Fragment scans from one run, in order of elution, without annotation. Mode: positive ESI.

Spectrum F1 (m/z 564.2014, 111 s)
m/e | relative abundance %
:--- | :---
53.9662 | 2
126.0137 | 3
134.0325 | 14
250.0792 | 33
332.0415 | 3
335.2383 | 6
335.2745 | 9
335.3296 | 4
337.1099 | 100
377.3209 | 3
378.2348 | 4

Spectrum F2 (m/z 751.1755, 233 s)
m/e | relative abundance %
:--- | :---
219.0174 | 11
237.0281 | 9
251.0225 | 4
279.0165 | 4
287.0227 | 4
293.0336 | 4
301.0389 | 4
305.0332 | 8
319.0484 | 4
377.0541 | 7
395.0645 | 84
413.0750 | 100
436.0918 | 6
751.1777 | 2

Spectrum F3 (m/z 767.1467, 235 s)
m/e | relative abundance %
:--- | :---
234.9895 | 5
266.9952 | 3
289.9870 | 5
290.9929 | 10
294.9900 | 2
302.9961 | 4
317.0078 | 3
367.0476 | 20
379.0980 | 3
386.6979 | 3
393.0261 | 100
411.0364 | 24
411.2441 | 2
586.3909 | 3

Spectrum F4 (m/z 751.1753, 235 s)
m/e | relative abundance %
:--- | :---
219.0174 | 12
237.0278 | 13
251.0222 | 4
279.0181 | 5
287.0221 | 4
293.0333 | 4
301.0378 | 4
305.0330 | 8
319.0490 | 5
377.0540 | 7
395.0646 | 88
413.0750 | 100
436.0912 | 6
751.1774 | 2

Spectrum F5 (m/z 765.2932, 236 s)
m/e | relative abundance %
:--- | :---
165.8831 | 2
217.0472 | 4
299.2248 | 2
335.0860 | 2
335.1253 | 3
335.1602 | 2
365.0511 | 3
379.0994 | 100
391.0309 | 18
409.0408 | 6
409.1838 | 17
619.4348 | 2
746.0575 | 2
746.1707 | 2

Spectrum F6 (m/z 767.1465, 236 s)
m/e | relative abundance %
:--- | :---
234.9897 | 6
265.0129 | 2
289.9858 | 4
290.9934 | 7
302.9947 | 5
307.9984 | 2
317.0113 | 3
367.0469 | 18
375.0168 | 2
378.0244 | 4
379.0265 | 3
392.0211 | 2
393.0262 | 100
411.0367 | 25

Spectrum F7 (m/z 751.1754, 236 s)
m/e | relative abundance %
:--- | :---
219.0175 | 10
237.0282 | 11
251.0223 | 5
279.0175 | 3
287.0233 | 3
293.0334 | 4
301.0376 | 4
305.0329 | 8
317.0334 | 3
319.0493 | 5
377.0540 | 9
395.0647 | 88
413.0750 | 100
436.0933 | 4

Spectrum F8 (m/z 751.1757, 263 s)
m/e | relative abundance %
:--- | :---
219.0171 | 40
237.0279 | 44
251.0230 | 21
275.0219 | 9
279.0179 | 16
287.0230 | 9
293.0322 | 26
301.0380 | 13
305.0338 | 24
319.0493 | 20
377.0544 | 41
395.0649 | 100
413.0755 | 40
751.1793 | 9

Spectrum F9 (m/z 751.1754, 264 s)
m/e | relative abundance %
:--- | :---
219.0172 | 38
237.0282 | 40
251.0222 | 18
275.0229 | 10
279.0175 | 12
287.0226 | 12
293.0327 | 20
301.0377 | 13
305.0324 | 17
319.0497 | 19
377.0546 | 38
395.0648 | 100
413.0758 | 48
589.1216 | 12

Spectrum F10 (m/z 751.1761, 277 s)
m/e | relative abundance %
:--- | :---
219.0176 | 12
237.0279 | 12
317.0184 | 19
329.0710 | 30
347.0779 | 30
369.1699 | 7
383.0767 | 14
395.0604 | 9
401.0879 | 10
413.0758 | 9
473.1114 | 100
491.1209 | 30
589.1331 | 12
607.1347 | 19

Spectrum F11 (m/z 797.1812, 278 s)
m/e | relative abundance %
:--- | :---
219.0172 | 9
221.0455 | 6
317.0191 | 17
319.8113 | 6
329.0701 | 24
347.0797 | 26
371.0792 | 10
383.0828 | 8
401.0912 | 16
473.1112 | 100
491.1212 | 29
589.1207 | 35
607.1376 | 26
747.9864 | 8

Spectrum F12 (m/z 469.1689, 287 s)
m/e | relative abundance %
:--- | :---
78.9932 | 2
140.9355 | 2
291.7415 | 2
309.1305 | 8
335.0866 | 6
335.1245 | 5
383.1686 | 14
407.1682 | 12
425.1777 | 50
469.1683 | 100

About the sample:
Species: Matricaria chamomilla var. recutita
Instrument: Orbitrap Fusion
Sample: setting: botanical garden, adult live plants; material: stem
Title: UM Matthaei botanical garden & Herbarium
